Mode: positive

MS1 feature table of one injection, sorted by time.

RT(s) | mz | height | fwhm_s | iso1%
822 | 660.645 | 6.1e0 | 3 | -
823 | 186.987 | 3.8e1 | 5 | -
823 | 142.964 | 5.1e0 | 5 | -
823 | 142.997 | 2.1e1 | 12 | -
823 | 117.968 | 1.6e1 | 6 | -
824 | 115.970 | 3.1e1 | 36 | -
824 | 183.971 | 9.1e0 | 8 | -
825 | 241.895 | 2.3e1 | 4 | -
826 | 746.594 | 9.1e0 | 5 | -
827 | 215.905 | 9.1e0 | 4 | -
827 | 102.514 | 4.1e0 | 6 | -
828 | 186.990 | 3.7e1 | 6 | -
828 | 245.892 | 1.9e1 | 7 | -
828 | 149.029 | 6.1e0 | 5 | -
829 | 113.969 | 1.9e1 | 4 | -
829 | 286.914 | 1.3e1 | 4 | -
829 | 102.094 | 1.0e1 | 8 | -
829 | 443.343 | 7.1e0 | 5 | -
829 | 540.554 | 4.1e0 | 4 | -
830 | 112.521 | 3.5e1 | 53 | -
830 | 185.988 | 8.1e0 | 6 | -
831 | 113.017 | 3.2e1 | 5 | -
831 | 179.999 | 6.7e0 | 5 | -
831 | 708.518 | 6.1e0 | 4 | -
831 | 141.990 | 4.0e1 | 3 | -
831 | 165.993 | 1.6e1 | 4 | -
831 | 174.969 | 4.1e0 | 4 | -
831 | 590.612 | 4.1e0 | 4 | -
832 | 182.969 | 4.1e1 | 6 | -
832 | 166.998 | 6.1e0 | 5 | -
832 | 114.021 | 1.7e1 | 5 | -
832 | 790.604 | 9.1e0 | 4 | -
832 | 183.962 | 7.1e0 | 3 | -
833 | 223.998 | 3.3e1 | 5 | -
834 | 408.374 | 8.1e0 | 5 | -
834 | 138.988 | 1.2e1 | 5 | -
834 | 124.963 | 6.1e0 | 7 | -
834 | 338.361 | 6.1e0 | 5 | -
834 | 389.819 | 4.1e0 | 5 | -
835 | 141.003 | 4.2e1 | 16 | -
835 | 243.892 | 4.0e1 | 6 | -
835 | 145.961 | 2.5e1 | 18 | -
835 | 101.014 | 1.4e1 | 4 | -
835 | 101.515 | 1.0e1 | 5 | -
835 | 112.120 | 4.1e0 | 4 | -
836 | 284.928 | 2.2e1 | 8 | -
836 | 144.989 | 1.5e1 | 6 | -
836 | 313.913 | 1.1e1 | 4 | -
836 | 164.000 | 6.1e0 | 5 | -
837 | 140.999 | 3.9e1 | 9 | -
837 | 126.970 | 4.1e0 | 5 | -
837 | 663.480 | 8.1e0 | 3 | -
838 | 155.007 | 8.1e0 | 5 | -
839 | 245.895 | 2.0e1 | 5 | -
839 | 570.473 | 1.3e1 | 6 | -
839 | 179.006 | 8.1e0 | 5 | -
839 | 142.994 | 2.3e1 | 3 | -
839 | 113.515 | 6.1e0 | 4 | -
840 | 113.971 | 2.3e1 | 12 | -
840 | 149.031 | 9.1e0 | 9 | -
841 | 747.633 | 5.1e0 | 4 | -
842 | 186.988 | 3.4e1 | 8 | -
842 | 154.998 | 9.6e0 | 6 | -
842 | 158.984 | 6.2e0 | 5 | -
842 | 311.266 | 1.9e1 | 4 | -
843 | 100.017 | 1.7e1 | 5 | -
843 | 144.996 | 1.4e1 | 3 | -
843 | 117.956 | 9.1e0 | 4 | -
843 | 541.183 | 7.1e0 | 4 | -
844 | 223.998 | 3.3e1 | 5 | -
844 | 570.484 | 2.1e1 | 6 | -
844 | 510.451 | 1.1e1 | 3 | -
844 | 101.012 | 1.0e1 | 4 | -
845 | 113.020 | 3.5e1 | 26 | -
845 | 391.818 | 1.0e1 | 7 | -
845 | 377.328 | 8.1e0 | 3 | -
845 | 109.526 | 5.1e0 | 8 | -
845 | 101.076 | 2.4e1 | 15 | -
845 | 241.895 | 2.2e1 | 10 | -
845 | 707.497 | 8.1e0 | 6 | -
846 | 141.992 | 3.4e1 | 12 | -
846 | 115.970 | 2.8e1 | 20 | -
846 | 271.095 | 1.2e1 | 5 | -
847 | 313.910 | 8.1e0 | 6 | -
847 | 686.546 | 4.1e0 | 5 | -
847 | 141.000 | 4.4e1 | 10 | -
847 | 270.104 | 2.8e1 | 6 | -
847 | 541.202 | 1.9e1 | 5 | -
847 | 751.533 | 1.0e1 | 6 | -
847 | 183.968 | 9.4e0 | 3 | -
847 | 640.173 | 6.1e0 | 4 | -
848 | 188.984 | 7.1e0 | 4 | -
848 | 539.204 | 3.7e1 | 5 | -
848 | 112.521 | 3.4e1 | 17 | -
848 | 677.644 | 4.1e0 | 3 | -
849 | 311.272 | 3.4e1 | 11 | -
849 | 596.627 | 5.7e0 | 4 | -
849 | 149.036 | 4.1e0 | 6 | -
849 | 101.510 | 1.2e1 | 4 | -
850 | 156.997 | 9.1e0 | 7 | -
850 | 102.513 | 7.1e0 | 4 | -
850 | 715.198 | 9.1e0 | 4 | -
850 | 185.997 | 8.1e0 | 5 | -
851 | 578.207 | 1.2e1 | 5 | -
851 | 114.018 | 8.1e0 | 5 | -
851 | 505.266 | 2.9e1 | 26 | -
851 | 100.017 | 2.4e1 | 16 | -
851 | 483.282 | 1.6e1 | 8 | -
851 | 154.972 | 1.5e1 | 9 | -
851 | 101.015 | 1.1e1 | 7 | -
851 | 124.967 | 9.1e0 | 4 | -
851 | 619.450 | 9.1e0 | 2 | -
852 | 245.893 | 1.9e1 | 8 | -
853 | 125.973 | 9.1e0 | 4 | -
853 | 282.914 | 8.1e0 | 5 | -
853 | 464.420 | 5.7e0 | 4 | -
854 | 658.514 | 1.1e1 | 6 | -
855 | 112.525 | 3.0e1 | 4 | -
855 | 142.993 | 2.4e1 | 7 | -
855 | 156.996 | 8.1e0 | 3 | -
855 | 453.426 | 8.1e0 | 6 | -
855 | 285.919 | 6.1e0 | 6 | -
855 | 117.963 | 1.3e1 | 7 | -
855 | 101.972 | 8.1e0 | 7 | -
855 | 646.629 | 4.1e0 | 4 | -
856 | 102.131 | 1.4e1 | 5 | -
856 | 101.513 | 1.1e1 | 7 | -
856 | 102.136 | 1.3e1 | 5 | -
856 | 146.988 | 1.2e1 | 5 | -
856 | 183.966 | 7.5e0 | 7 | -
856 | 480.458 | 7.1e0 | 3 | -
857 | 539.211 | 3.7e1 | 4 | -
857 | 751.541 | 4.9e0 | 3 | -
857 | 454.468 | 8.1e0 | 3 | -
857 | 520.503 | 7.1e0 | 4 | -
858 | 241.898 | 2.4e1 | 7 | -
858 | 492.479 | 1.1e1 | 5 | -
858 | 270.110 | 2.4e1 | 9 | -
858 | 438.394 | 1.0e1 | 4 | -
858 | 578.565 | 4.1e0 | 3 | -
859 | 448.265 | 2.3e1 | 4 | -
859 | 165.998 | 1.7e1 | 4 | -
859 | 582.588 | 6.1e0 | 4 | -
860 | 178.994 | 1.5e1 | 5 | -
860 | 160.990 | 7.1e0 | 6 | -
860 | 928.278 | 5.1e0 | 4 | -
860 | 541.207 | 2.3e1 | 9 | -
860 | 101.015 | 1.9e1 | 4 | -
860 | 548.521 | 1.0e1 | 6 | -
861 | 313.286 | 3.1e1 | 7 | -
861 | 443.359 | 1.2e1 | 7 | -
861 | 536.534 | 7.5e0 | 5 | -
861 | 512.520 | 5.4e0 | 5 | -
862 | 224.001 | 2.9e1 | 9 | -
862 | 161.989 | 6.1e0 | 5 | -
862 | 186.994 | 2.7e1 | 5 | -
862 | 635.635 | 5.3e0 | 3 | -
863 | 579.585 | 4.2e0 | 4 | -
863 | 408.376 | 1.0e1 | 4 | -
863 | 494.480 | 7.1e0 | 3 | -
863 | 426.427 | 4.1e0 | 4 | -
864 | 286.918 | 1.4e1 | 8 | -
864 | 484.501 | 9.1e0 | 4 | -
864 | 100.967 | 8.1e0 | 7 | -
865 | 101.513 | 1.2e1 | 5 | -
865 | 506.488 | 9.1e0 | 3 | -
865 | 686.514 | 4.1e0 | 5 | -
865 | 112.522 | 4.3e1 | 9 | -
865 | 378.367 | 1.3e1 | 6 | -
865 | 393.834 | 5.1e0 | 5 | -
865 | 103.966 | 5.1e0 | 4 | -
866 | 241.892 | 2.1e1 | 6 | -
866 | 142.997 | 1.9e1 | 6 | -
866 | 158.967 | 9.1e0 | 4 | -
866 | 715.195 | 8.5e0 | 7 | -
866 | 650.675 | 6.1e0 | 6 | -
867 | 145.962 | 2.7e1 | 14 | -
867 | 224.000 | 2.6e1 | 3 | -
867 | 552.556 | 1.2e1 | 5 | -
867 | 467.435 | 1.0e1 | 3 | -
867 | 662.674 | 8.1e0 | 5 | -
867 | 196.008 | 5.1e0 | 6 | -
867 | 115.969 | 2.8e1 | 10 | -
867 | 541.195 | 2.1e1 | 5 | -
867 | 658.520 | 7.1e0 | 6 | -
867 | 273.177 | 7.0e0 | 5 | -
868 | 485.287 | 1.4e1 | 3 | -
868 | 167.989 | 8.1e0 | 3 | -
868 | 490.458 | 5.1e0 | 4 | -
868 | 449.283 | 1.6e1 | 5 | -
868 | 182.196 | 1.0e1 | 5 | -
868 | 574.552 | 8.1e0 | 4 | -
868 | 591.576 | 8.1e0 | 7 | -
869 | 263.904 | 4.1e0 | 4 | -
869 | 541.210 | 2.4e1 | 6 | -
869 | 490.458 | 5.1e0 | 4 | -
869 | 159.977 | 5.1e0 | 4 | -
870 | 507.289 | 2.0e1 | 6 | -
870 | 137.975 | 1.3e1 | 5 | -
870 | 578.204 | 1.0e1 | 7 | -
870 | 609.617 | 5.1e0 | 4 | -
870 | 494.477 | 9.1e0 | 6 | -
870 | 187.983 | 5.7e0 | 5 | -
870 | 678.695 | 4.1e0 | 4 | -
871 | 115.973 | 2.2e1 | 4 | -
871 | 592.599 | 1.0e1 | 3 | -
871 | 608.619 | 1.2e1 | 3 | -
871 | 102.511 | 6.1e0 | 4 | -
871 | 438.399 | 4.9e0 | 4 | -
872 | 141.003 | 3.5e1 | 3 | -
872 | 466.282 | 3.1e1 | 8 | -
872 | 483.284 | 1.7e1 | 5 | -
872 | 117.964 | 1.1e1 | 6 | -
872 | 102.093 | 7.1e0 | 6 | -
872 | 247.879 | 6.1e0 | 2 | -
872 | 103.958 | 5.1e0 | 4 | -
872 | 144.990 | 1.7e1 | 3 | -
872 | 524.535 | 9.1e0 | 4 | -
872 | 540.562 | 9.1e0 | 4 | -
873 | 223.995 | 3.0e1 | 8 | -
873 | 258.917 | 1.3e1 | 3 | -
873 | 100.018 | 2.2e1 | 5 | -
873 | 149.024 | 8.1e0 | 4 | -
874 | 505.266 | 2.6e1 | 4 | -
874 | 467.286 | 1.8e1 | 4 | -
874 | 687.163 | 7.1e0 | 5 | -
874 | 113.519 | 5.1e0 | 6 | -
874 | 138.981 | 1.1e1 | 4 | -
874 | 504.484 | 9.1e0 | 5 | -
874 | 730.772 | 4.1e0 | 5 | -
875 | 592.596 | 1.5e1 | 4 | -
875 | 715.216 | 1.2e1 | 5 | -
875 | 533.514 | 8.1e0 | 3 | -
875 | 115.970 | 2.4e1 | 7 | -
875 | 492.470 | 1.1e1 | 5 | -
875 | 149.032 | 1.0e1 | 5 | -
875 | 648.644 | 8.1e0 | 6 | -
875 | 101.970 | 7.4e0 | 5 | -
876 | 186.988 | 3.2e1 | 6 | -
876 | 338.348 | 1.3e1 | 3 | -
876 | 520.529 | 8.1e0 | 3 | -
876 | 128.954 | 4.1e0 | 5 | -
876 | 448.266 | 2.3e1 | 5 | -
876 | 270.112 | 2.2e1 | 5 | -
876 | 165.998 | 1.9e1 | 8 | -
876 | 157.007 | 9.3e0 | 2 | -
876 | 450.423 | 7.1e0 | 4 | -
877 | 485.274 | 8.6e0 | 6 | -
877 | 172.995 | 5.1e0 | 4 | -
877 | 605.592 | 4.1e0 | 2 | -
877 | 141.987 | 4.2e1 | 5 | -
877 | 113.971 | 1.6e1 | 8 | -
877 | 155.004 | 6.7e0 | 5 | -
877 | 438.419 | 6.1e0 | 3 | -
877 | 521.494 | 6.1e0 | 5 | -
878 | 284.920 | 2.7e1 | 3 | -
878 | 100.016 | 2.5e1 | 4 | -
878 | 541.219 | 2.3e1 | 6 | -
878 | 244.901 | 1.0e1 | 3 | -
878 | 685.129 | 7.1e0 | 5 | -
878 | 540.551 | 1.0e1 | 5 | -
879 | 552.557 | 1.5e1 | 4 | -
879 | 138.978 | 1.1e1 | 6 | -
879 | 644.618 | 9.1e0 | 4 | -
879 | 588.554 | 7.1e0 | 7 | -
879 | 101.512 | 1.4e1 | 13 | -
879 | 100.971 | 6.1e0 | 3 | -
880 | 113.966 | 1.0e1 | 5 | -
880 | 654.340 | 3.5e1 | 5 | -
880 | 659.304 | 2.1e1 | 4 | -
880 | 622.621 | 1.3e1 | 3 | -
880 | 485.293 | 1.1e1 | 5 | -
880 | 102.094 | 7.8e0 | 5 | -
880 | 389.147 | 7.1e0 | 4 | -
880 | 639.656 | 6.1e0 | 2 | -
880 | 367.195 | 4.1e0 | 5 | -
881 | 541.205 | 2.1e1 | 6 | -
881 | 291.912 | 8.1e0 | 5 | -
881 | 450.440 | 4.1e0 | 4 | -
881 | 165.994 | 1.7e1 | 7 | -
881 | 548.511 | 1.4e1 | 5 | -
881 | 449.264 | 1.2e1 | 4 | -
881 | 544.490 | 8.6e0 | 3 | -
881 | 149.022 | 7.1e0 | 7 | -
882 | 539.214 | 2.4e1 | 7 | -
882 | 532.502 | 1.3e1 | 3 | -
882 | 138.988 | 1.2e1 | 4 | -
882 | 540.210 | 1.1e1 | 5 | -
882 | 113.522 | 7.1e0 | 7 | -
882 | 692.738 | 5.1e0 | 5 | -
883 | 530.489 | 8.1e0 | 5 | -
883 | 224.001 | 3.0e1 | 5 | -
883 | 492.464 | 1.6e1 | 6 | -
883 | 160.987 | 7.1e0 | 8 | -
884 | 507.281 | 1.3e1 | 5 | -
884 | 552.550 | 1.3e1 | 8 | -
884 | 604.592 | 1.2e1 | 6 | -
884 | 115.973 | 2.3e1 | 8 | -
884 | 110.023 | 2.0e1 | 8 | -
885 | 522.505 | 1.8e1 | 3 | -
885 | 664.670 | 1.2e1 | 2 | -
885 | 516.488 | 6.1e0 | 4 | -
885 | 657.610 | 5.1e0 | 6 | -
886 | 590.581 | 1.2e1 | 6 | -
886 | 632.615 | 1.2e1 | 4 | -
886 | 546.509 | 1.3e1 | 6 | -
886 | 646.664 | 9.1e0 | 4 | -
886 | 565.545 | 6.4e0 | 5 | -
887 | 313.916 | 1.7e1 | 5 | -
887 | 114.019 | 1.4e1 | 9 | -
887 | 591.582 | 8.1e0 | 4 | -
887 | 293.894 | 7.1e0 | 4 | -
887 | 562.557 | 1.9e1 | 4 | -
887 | 138.981 | 1.7e1 | 7 | -
887 | 453.797 | 1.1e1 | 3 | -
887 | 467.283 | 1.1e1 | 7 | -
887 | 607.615 | 1.1e1 | 4 | -
887 | 158.969 | 8.1e0 | 5 | -
887 | 109.524 | 5.1e0 | 10 | -
888 | 507.484 | 1.0e1 | 3 | -
888 | 258.920 | 9.1e0 | 4 | -
888 | 105.957 | 4.1e0 | 7 | -
888 | 480.469 | 1.6e1 | 4 | -
888 | 101.012 | 1.4e1 | 3 | -
888 | 618.624 | 1.2e1 | 3 | -
888 | 596.628 | 1.2e1 | 7 | -
888 | 113.969 | 1.0e1 | 4 | -
888 | 674.671 | 1.0e1 | 4 | -
888 | 559.517 | 7.1e0 | 4 | -
888 | 501.409 | 3.1e0 | 4 | -
889 | 478.446 | 1.1e1 | 4 | -
889 | 711.656 | 4.1e0 | 4 | -
889 | 505.266 | 2.1e1 | 6 | -
889 | 580.591 | 1.8e1 | 5 | -
889 | 454.450 | 8.1e0 | 5 | -
890 | 282.293 | 4.3e1 | 5 | -
890 | 620.615 | 2.1e1 | 4 | -
890 | 524.518 | 1.5e1 | 3 | -
890 | 621.610 | 1.1e1 | 5 | -
890 | 561.550 | 6.1e0 | 7 | -
890 | 469.479 | 5.5e0 | 3 | -
890 | 594.608 | 2.2e1 | 4 | -
890 | 538.547 | 1.9e1 | 4 | 43
890 | 454.458 | 1.1e1 | 7 | -
890 | 516.481 | 7.1e0 | 5 | -
891 | 156.995 | 1.5e1 | 7 | -
891 | 582.611 | 1.4e1 | 5 | -
891 | 532.499 | 1.4e1 | 9 | -
891 | 660.629 | 1.2e1 | 3 | -
891 | 624.658 | 1.2e1 | 6 | -
891 | 179.002 | 7.7e0 | 4 | -
892 | 536.532 | 2.5e1 | 6 | -
892 | 636.650 | 1.6e1 | 6 | -
892 | 102.131 | 1.5e1 | 6 | -
892 | 146.990 | 1.5e1 | 4 | -
892 | 716.222 | 1.0e1 | 4 | -
892 | 165.996 | 2.4e1 | 3 | -
892 | 560.530 | 1.6e1 | 12 | -
892 | 109.526 | 4.1e0 | 4 | -
893 | 506.482 | 2.1e1 | 7 | -
893 | 509.515 | 1.2e1 | 4 | -
893 | 563.538 | 1.0e1 | 4 | -
893 | 284.918 | 4.1e1 | 6 | -
894 | 566.571 | 2.2e1 | 6 | -
894 | 101.013 | 2.1e1 | 6 | -
894 | 548.531 | 1.5e1 | 8 | -
894 | 649.656 | 1.0e1 | 5 | -
894 | 302.999 | 9.1e0 | 4 | -
895 | 256.926 | 2.5e1 | 2 | -
895 | 465.277 | 2.0e1 | 3 | -
895 | 608.629 | 2.8e1 | 6 | -
895 | 103.967 | 7.1e0 | 3 | -
895 | 426.421 | 5.1e0 | 3 | -
896 | 522.521 | 2.2e1 | 10 | -
896 | 482.484 | 1.5e1 | 3 | -
896 | 581.598 | 1.5e1 | 7 | -
896 | 144.989 | 3.2e1 | 5 | -
896 | 165.995 | 2.3e1 | 3 | -
896 | 618.600 | 1.7e1 | 7 | -
896 | 101.965 | 9.1e0 | 7 | -
896 | 612.555 | 6.1e0 | 6 | -
897 | 449.282 | 7.1e0 | 5 | -
897 | 453.788 | 2.8e1 | 4 | -
897 | 241.897 | 2.7e1 | 6 | -
897 | 552.567 | 2.4e1 | 3 | -
897 | 146.987 | 1.9e1 | 4 | -
897 | 518.494 | 1.7e1 | 6 | -
897 | 117.967 | 1.7e1 | 9 | -
897 | 524.530 | 1.6e1 | 6 | -
897 | 549.537 | 1.3e1 | 9 | -
897 | 183.970 | 1.2e1 | 12 | -
897 | 523.508 | 1.2e1 | 4 | -
897 | 537.540 | 9.7e0 | 5 | -
898 | 138.978 | 1.8e1 | 5 | -
898 | 519.464 | 9.1e0 | 6 | -
898 | 182.200 | 1.2e1 | 5 | -
898 | 690.698 | 1.2e1 | 3 | -
899 | 550.548 | 2.8e1 | 6 | -
899 | 610.644 | 1.8e1 | 5 | -
899 | 620.615 | 1.8e1 | 6 | -
